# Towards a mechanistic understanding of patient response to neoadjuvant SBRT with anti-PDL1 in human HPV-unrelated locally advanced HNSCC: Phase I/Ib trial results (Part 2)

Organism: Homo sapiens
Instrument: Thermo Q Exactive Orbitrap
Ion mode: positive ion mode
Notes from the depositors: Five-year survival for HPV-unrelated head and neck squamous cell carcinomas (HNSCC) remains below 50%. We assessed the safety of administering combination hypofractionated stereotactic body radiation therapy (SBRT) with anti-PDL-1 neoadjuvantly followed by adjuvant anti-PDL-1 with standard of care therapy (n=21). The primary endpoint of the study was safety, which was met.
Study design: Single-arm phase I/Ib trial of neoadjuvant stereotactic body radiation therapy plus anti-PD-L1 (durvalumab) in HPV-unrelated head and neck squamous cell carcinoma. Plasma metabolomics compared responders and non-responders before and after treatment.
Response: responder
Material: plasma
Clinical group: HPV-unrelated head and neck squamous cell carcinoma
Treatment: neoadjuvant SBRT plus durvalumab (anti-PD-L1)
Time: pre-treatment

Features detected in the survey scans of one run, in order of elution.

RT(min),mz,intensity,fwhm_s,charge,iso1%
1.17,199.001,2.8e4,18,-,-
1.17,238.952,2.5e4,7,-,-
1.17,157.122,2.4e4,7,-,-
1.17,137.096,1.9e4,2,-,-
1.17,104.107,3.1e5,24,-,-
1.17,141.102,4.6e4,25,-,-
1.17,224.011,3.0e4,9,-,-
1.17,201.972,2.9e4,28,-,-
1.17,135.102,2.9e4,18,-,-
1.17,196.024,2.7e4,4,-,-
1.17,83.536,2.7e4,11,-,-
1.19,126.972,3.2e5,51,-,-
1.19,112.520,8.4e4,31,-,-
1.19,160.097,2.9e4,10,-,-
1.20,177.952,1.7e5,46,-,-
1.20,349.007,1.0e5,56,-,-
1.20,388.046,7.7e4,29,-,-
1.20,178.949,7.4e4,53,-,-
1.20,336.018,5.4e4,40,-,-
1.20,139.087,4.1e4,25,-,-
1.20,173.081,2.7e4,27,-,-
1.20,173.030,2.2e4,3,-,-
1.20,193.989,2.2e4,5,-,-
1.20,115.039,2.1e4,3,-,-
1.20,201.008,1.3e5,17,-,-
1.20,252.071,6.7e4,8,-,-
1.20,85.078,3.5e4,22,-,-
1.20,493.995,2.6e4,21,-,-
1.20,145.980,2.5e4,10,-,-
1.20,211.169,1.8e4,3,-,-
1.21,94.065,2.5e4,8,-,-
1.21,509.990,1.8e4,3,-,-
1.21,695.019,1.6e4,2,-,-
1.21,224.076,7.5e4,9,-,-
1.21,137.964,1.9e4,5,-,-
1.21,172.018,1.7e4,5,-,-
1.23,171.034,1.1e5,43,-,-
1.23,335.018,5.9e4,41,-,-
1.23,155.993,4.7e4,7,-,-
1.23,95.044,3.5e4,39,-,-
1.23,169.997,2.8e4,18,-,-
1.23,213.185,2.1e4,3,-,-
1.23,125.038,1.8e4,3,-,-
1.23,126.091,1.8e4,4,-,-
1.23,393.001,1.0e5,37,-,-
1.23,102.013,9.3e4,46,-,-
1.23,127.972,4.3e4,50,-,-
1.23,163.075,3.2e4,44,-,-
1.23,351.020,2.8e4,3,-,-
1.23,152.036,2.4e4,10,-,-
1.24,176.953,2.0e5,40,-,-
1.24,201.976,2.8e4,11,-,-
1.24,187.931,2.6e4,3,-,-
1.24,181.122,2.2e4,10,-,-
1.25,234.956,2.2e4,12,-,-
1.25,137.079,1.8e4,3,-,-
1.26,123.117,2.1e4,11,-,-
1.26,99.014,4.3e4,14,-,-
1.26,199.999,3.1e4,22,-,-
1.26,94.545,2.6e4,4,-,-
1.26,200.012,2.4e4,6,-,-
1.27,339.011,3.9e4,36,-,-
1.27,110.009,1.9e4,4,-,-
1.28,133.975,7.6e4,50,-,-
1.28,174.012,2.7e4,6,-,-
1.28,159.006,2.2e4,4,-,-
1.28,368.996,2.2e4,4,-,-
1.28,70.013,1.8e4,4,-,-
1.29,116.524,1.8e4,3,-,-
1.30,70.029,5.5e4,12,-,-
1.30,115.039,2.0e4,7,-,-
1.30,91.028,1.9e4,2,-,-
1.30,207.985,1.9e4,3,-,-
1.32,373.160,4.1e4,11,-,-
1.32,345.129,2.4e4,7,-,-
1.32,135.117,2.1e4,4,-,-
1.32,166.004,2.0e4,7,-,-
1.32,119.081,7.1e4,21,-,-
1.32,117.066,4.4e4,27,-,-
1.32,99.014,3.8e4,3,-,-
1.32,101.011,2.3e4,3,-,-
1.34,108.517,1.9e5,45,-,-
1.35,88.023,3.1e4,32,-,-
1.35,101.011,2.9e4,18,-,-
1.35,118.978,2.4e4,19,-,-
1.35,70.492,2.0e4,2,-,-
1.36,126.103,1.3e5,17,-,-
1.36,176.013,9.4e4,44,-,-
1.36,98.071,9.0e4,30,-,-
1.36,99.055,7.8e4,50,-,-
1.36,111.092,6.9e4,14,-,-
1.36,128.118,5.8e4,44,-,-
1.36,100.087,5.2e4,24,-,-
1.36,79.498,4.8e4,50,-,-
1.36,128.019,4.5e4,50,-,-
1.36,91.050,3.2e4,19,-,-
1.36,156.077,2.9e4,6,-,-
1.36,139.098,2.3e4,7,-,-
1.36,181.122,2.2e4,4,-,-
1.36,164.067,1.8e4,5,-,-
1.36,159.006,1.7e4,2,-,-
1.36,75.055,2.5e5,49,-,-
1.36,99.014,5.7e4,3,-,-
1.36,103.087,5.1e4,29,-,-
1.36,157.994,3.3e4,3,-,-
1.36,181.993,3.3e4,13,-,-
1.36,116.082,2.4e4,22,-,-
1.36,83.038,2.3e4,11,-,-
1.36,209.153,2.2e4,7,-,-
1.36,97.065,2.1e4,10,-,-
1.36,172.018,2.0e4,4,-,-
1.36,356.037,2.0e4,3,-,-
1.36,198.992,1.9e4,3,-,-
1.36,247.128,1.9e4,5,-,-
1.36,200.996,1.9e4,3,-,-
1.36,173.030,1.8e4,5,-,-
1.36,111.044,1.7e4,3,-,-
1.37,142.098,3.2e4,15,-,-
1.37,213.185,2.2e4,4,-,-
1.37,183.138,1.7e4,3,-,-
1.37,137.096,2.4e4,3,-,-
1.37,122.096,2.4e4,6,-,-
1.37,69.070,1.9e4,3,-,-
1.39,252.174,2.6e4,13,-,-
1.39,114.965,1.9e4,14,-,-
1.39,200.972,3.1e5,53,-,-
1.39,131.974,1.5e5,32,-,-
1.39,122.547,9.2e4,7,-,-
1.39,152.939,7.1e4,48,-,-
1.39,149.940,5.3e4,23,-,-
1.39,156.981,3.7e4,44,-,-
1.39,158.972,2.8e4,15,-,-
1.39,326.937,2.1e4,5,-,-
1.39,144.081,1.9e4,3,-,-
1.39,83.536,1.6e4,3,-,-
1.40,131.534,3.2e5,6,-,-
1.40,134.972,2.0e5,47,-,-
1.40,159.969,1.7e5,32,-,-
1.40,153.998,9.4e4,11,-,-
1.40,176.972,8.4e4,31,-,-
1.40,113.060,5.1e4,57,-,-
1.40,132.035,4.2e4,11,-,-
1.40,115.954,2.9e4,36,-,-
1.40,110.009,2.4e4,8,-,-
1.40,136.022,2.1e4,3,-,-
1.41,99.014,5.2e4,1,-,-
1.41,86.084,2.9e4,17,-,-
1.41,193.989,2.6e4,20,-,-
1.41,70.492,1.9e4,2,-,-
1.41,137.964,1.9e4,5,-,-
1.42,192.976,1.4e5,9,1,14
1.42,171.959,4.6e4,33,-,-
1.42,159.084,2.6e4,23,-,-
1.42,390.988,2.5e4,4,-,-
1.42,165.091,2.2e4,10,-,-
1.42,162.967,3.1e5,47,-,-
1.42,153.948,4.0e4,10,-,-
1.42,169.960,2.6e4,7,-,-
1.42,129.055,2.5e4,27,-,-
1.42,94.546,2.3e4,6,-,-
1.42,172.018,2.0e4,6,-,-
1.43,190.979,2.5e5,10,-,-
1.43,120.024,2.0e5,45,-,-
1.43,162.998,1.8e5,14,-,-
1.43,148.018,1.4e5,42,-,-
1.43,143.959,1.3e5,54,-,-
1.43,161.969,1.3e5,50,-,-
1.43,190.993,1.3e5,18,-,-
1.43,149.953,1.0e5,12,-,-
1.43,138.986,8.7e4,18,-,-
1.43,174.953,7.8e4,26,-,-
1.43,151.950,6.7e4,9,-,-
1.43,97.514,6.1e4,14,-,-
1.43,136.062,5.8e4,11,-,-
1.43,180.950,5.8e4,11,-,-
1.43,140.983,5.6e4,12,-,-
1.43,145.954,5.0e4,56,-,-
1.43,194.096,5.0e4,37,-,-
1.43,193.965,4.8e4,45,-,-
1.43,167.963,4.2e4,11,-,-
1.43,108.067,3.7e4,7,-,-
1.43,153.033,3.1e4,39,-,-
1.43,359.007,2.9e4,21,-,-
1.43,138.480,2.9e4,15,-,-
1.43,96.515,2.7e4,15,-,-
1.43,252.943,2.4e4,7,-,-
1.43,77.999,2.4e4,14,-,-
1.43,368.997,2.0e4,4,-,-
1.43,236.947,1.9e4,4,-,-
1.44,116.972,1.2e5,51,-,-
1.44,117.970,9.2e4,47,-,-
1.44,194.975,8.2e4,11,-,-
1.44,167.977,6.6e4,15,-,-
1.44,118.967,5.5e4,51,-,-
1.44,170.961,2.8e4,26,-,-
1.44,271.226,1.9e4,2,-,-
1.44,197.154,1.9e4,3,-,-
1.45,109.515,7.8e4,53,-,-
1.45,155.974,4.0e4,49,-,-
1.45,145.980,2.3e4,17,-,-
1.46,143.118,8.4e4,17,-,-
1.46,99.014,5.5e4,4,-,-
1.46,163.965,4.6e4,51,-,-
1.46,156.966,3.7e4,32,-,-
1.46,101.096,2.6e4,20,-,-
1.46,154.936,2.8e4,25,-,-
1.46,164.067,2.3e4,5,-,-
1.46,156.102,1.8e4,4,-,-
1.47,130.008,2.6e5,46,-,-
1.47,199.029,9.4e4,42,-,-
1.47,144.138,7.6e4,13,-,-
1.47,220.051,2.6e4,29,-,-
1.47,224.039,2.4e4,14,-,-
1.47,234.956,2.0e4,3,-,-
1.47,135.080,1.7e4,4,-,-
1.47,69.070,2.3e4,17,-,-
1.47,493.995,2.0e4,3,-,-
1.48,131.930,5.5e4,29,-,-
1.48,196.045,3.0e4,14,-,-
1.48,116.966,2.6e4,20,-,-
1.48,97.065,2.0e4,6,-,-
1.49,103.095,6.5e4,18,-,-
1.49,101.079,5.0e4,15,-,-
1.49,111.968,3.9e4,43,-,-
1.49,180.034,3.0e4,14,-,-
1.50,148.977,7.1e4,30,-,-
1.50,157.994,3.3e4,3,-,-
1.51,199.001,2.2e4,14,-,-
1.51,99.092,2.1e4,10,-,-
1.51,184.026,2.1e4,3,-,-
1.51,112.076,1.8e4,6,-,-
1.51,148.097,6.2e4,18,-,-
1.51,127.123,4.0e4,13,-,-
1.51,192.065,3.3e4,8,-,-
1.51,85.028,2.4e4,22,-,-
1.51,371.000,2.1e4,6,-,-
1.51,81.045,1.8e4,4,-,-
1.52,79.021,2.8e5,56,-,-
1.52,209.092,9.1e4,8,-,-
1.52,117.102,6.0e4,17,-,-
1.52,92.071,3.5e4,17,-,-
1.52,110.060,2.2e4,5,-,-
1.52,291.951,2.2e4,17,-,-
1.52,234.170,2.1e4,7,-,-
1.52,115.039,1.9e4,7,-,-
1.52,182.029,2.5e5,16,-,-
1.52,210.024,1.1e5,16,-,-
1.52,149.060,7.7e4,16,-,-
1.52,211.136,3.5e4,28,-,-
1.52,250.075,3.5e4,16,-,-
1.52,131.049,3.2e4,12,-,-
1.52,91.054,2.2e4,11,-,-
1.52,205.045,2.1e4,12,-,-
1.52,236.947,2.0e4,3,-,-
1.53,252.071,2.4e5,17,-,-
1.53,145.134,7.6e4,13,-,-
1.53,162.149,6.4e4,12,-,-
1.53,133.930,6.2e4,47,-,-
1.53,103.054,5.8e4,11,-,-
1.53,134.928,4.8e4,51,-,-
1.53,118.065,4.7e4,12,-,-
1.53,331.915,3.8e4,36,-,-
1.53,144.081,3.5e4,8,-,-
1.53,159.113,3.3e4,14,-,-
1.53,124.039,3.1e4,38,-,-
1.53,146.081,3.0e4,18,-,-
1.53,133.101,2.9e4,38,-,-
1.53,99.080,2.7e4,37,-,-
1.53,187.931,2.5e4,7,-,-
1.53,126.055,2.4e4,35,-,-
1.53,226.073,2.4e4,10,-,-
1.53,118.978,2.3e4,11,-,-
1.53,251.074,2.3e4,13,-,-
1.54,86.096,2.8e5,16,-,-
1.54,104.107,2.8e5,14,-,-
1.54,130.086,1.7e5,19,-,-
1.54,130.123,3.5e4,17,-,-
1.54,191.956,2.3e4,5,-,-
1.54,94.546,1.9e4,3,-,-
1.54,110.009,1.9e4,3,-,-
1.54,96.515,1.8e4,5,-,-
1.54,168.123,1.8e4,3,-,-
1.55,125.107,1.5e5,17,-,-
1.55,160.133,4.7e4,12,-,-
1.55,174.112,2.3e4,6,-,-
1.55,157.097,2.2e4,14,-,-
1.55,142.123,4.4e4,21,-,-
1.55,181.033,3.1e4,15,-,-
1.55,235.169,2.7e4,14,-,-
1.55,70.493,1.5e4,3,-,-
1.56,224.076,2.7e5,14,-,-
1.56,229.055,4.1e4,14,-,-
1.56,222.081,3.4e4,14,-,-
1.56,88.023,2.6e4,9,-,-
1.56,209.153,2.0e4,2,-,-
1.56,114.965,1.6e4,3,-,-
1.57,99.014,3.6e4,2,-,-
1.58,223.080,3.0e4,12,-,-
1.58,138.480,1.9e4,3,-,-
1.59,139.963,2.4e4,22,-,-
1.60,176.128,2.5e4,12,-,-
1.61,173.081,2.4e4,4,-,-
1.61,197.154,1.9e4,4,-,-
1.61,91.050,1.5e4,4,-,-
1.61,132.957,1.0e5,43,-,-
1.61,100.967,7.3e4,53,-,-
1.61,183.989,4.1e4,22,-,-
1.61,201.976,3.3e4,18,-,-
1.61,85.028,2.3e4,8,-,-
1.61,187.984,2.3e4,16,-,-
1.61,200.996,2.3e4,3,-,-
1.61,124.097,2.0e4,2,-,-
1.61,214.988,1.9e4,3,-,-
1.62,236.074,4.9e4,29,-,-
1.62,199.999,2.8e4,11,-,-
1.62,181.122,2.6e4,15,-,-
1.62,152.036,2.3e4,8,-,-
1.62,271.226,2.1e4,6,-,-
1.62,115.039,2.1e4,5,-,-
1.62,215.010,1.6e4,3,-,-
1.62,116.524,2.8e4,8,-,-
1.62,375.993,1.6e4,3,-,-
1.66,133.097,2.0e4,7,-,-
1.66,160.097,2.0e4,7,-,-
1.66,94.546,1.6e4,3,-,-
1.66,224.128,6.8e4,10,-,-
1.66,204.989,2.8e4,3,-,-
1.66,139.087,2.6e4,20,-,-
1.66,250.147,2.5e4,9,-,-
1.66,138.480,2.5e4,4,-,-
1.66,129.054,2.3e4,3,-,-
1.66,339.011,2.3e4,6,-,-
1.66,185.154,2.1e4,11,-,-
1.66,371.000,1.9e4,6,-,-
1.66,493.995,1.7e4,2,-,-
1.67,189.959,7.3e4,4,-,-
1.67,141.091,5.2e4,63,-,-
1.67,369.351,4.4e4,8,-,-
1.67,391.986,3.8e4,14,-,-
1.67,142.967,3.6e4,54,-,-
1.67,291.951,2.9e4,5,-,-
1.67,153.033,2.6e4,3,-,-
1.67,353.045,2.4e4,4,-,-
1.67,80.948,2.3e4,8,-,-
1.67,234.956,2.0e4,5,-,-
1.67,129.091,1.9e4,6,-,-
1.67,125.082,1.8e4,2,-,-
1.67,114.965,1.8e4,4,-,-
1.67,288.003,1.6e4,2,-,-
1.67,127.112,1.9e4,5,-,-
1.67,111.080,1.8e4,4,-,-
1.68,186.956,1.9e5,29,-,-
1.68,99.044,9.0e4,54,-,-
1.68,112.520,8.1e4,7,-,-
1.68,227.982,8.1e4,11,-,-
1.68,122.547,6.4e4,3,-,-
1.68,255.232,5.3e4,59,-,-
1.68,199.169,2.8e4,38,-,-
1.68,195.138,2.5e4,20,-,-
1.68,317.084,2.3e4,7,-,-
1.68,140.068,2.0e4,5,-,-
1.68,96.515,2.0e4,4,-,-
1.68,139.963,1.9e4,3,-,-
1.68,204.967,1.6e4,4,-,-
1.69,171.993,2.8e5,36,-,-
1.69,242.982,1.2e5,51,-,-
1.69,130.966,1.0e5,37,-,-
1.69,125.071,1.0e5,5,-,-
1.69,334.911,3.6e4,34,-,-
1.69,241.216,2.4e4,29,-,-
1.69,638.099,2.3e4,4,-,-
1.69,123.117,2.2e4,4,-,-
1.69,183.138,2.0e4,5,-,-
1.70,129.102,6.9e4,2,-,-
1.70,222.112,3.3e4,4,-,-
1.71,111.984,1.6e5,26,-,-
1.71,151.097,1.3e5,23,-,-
1.71,247.166,1.1e5,1,-,-
1.71,208.133,9.2e4,2,-,-
1.71,290.159,8.2e4,1,-,-
1.71,166.097,6.8e4,2,-,-
1.71,127.075,4.1e4,32,-,-
1.71,305.018,2.3e4,9,-,-
1.71,111.044,1.9e4,3,-,-
1.71,91.006,2.1e5,49,-,-
1.71,302.159,8.7e4,1,-,-
1.71,220.118,6.7e4,2,-,-
1.71,151.075,2.5e4,28,-,-
1.72,195.123,3.0e5,2,-,-
1.72,90.507,2.2e5,8,-,-
1.72,354.012,1.7e5,22,-,-
1.72,192.138,1.6e5,1,-,-
1.72,165.983,9.9e4,7,-,-
1.72,356.010,9.5e4,15,-,-
1.72,100.014,7.3e4,54,-,-
1.72,310.022,6.0e4,9,-,-
1.72,125.964,4.6e4,10,-,-
1.72,175.012,3.5e4,2,-,-
1.72,168.123,3.0e4,9,-,-
1.72,333.914,2.1e4,5,-,-
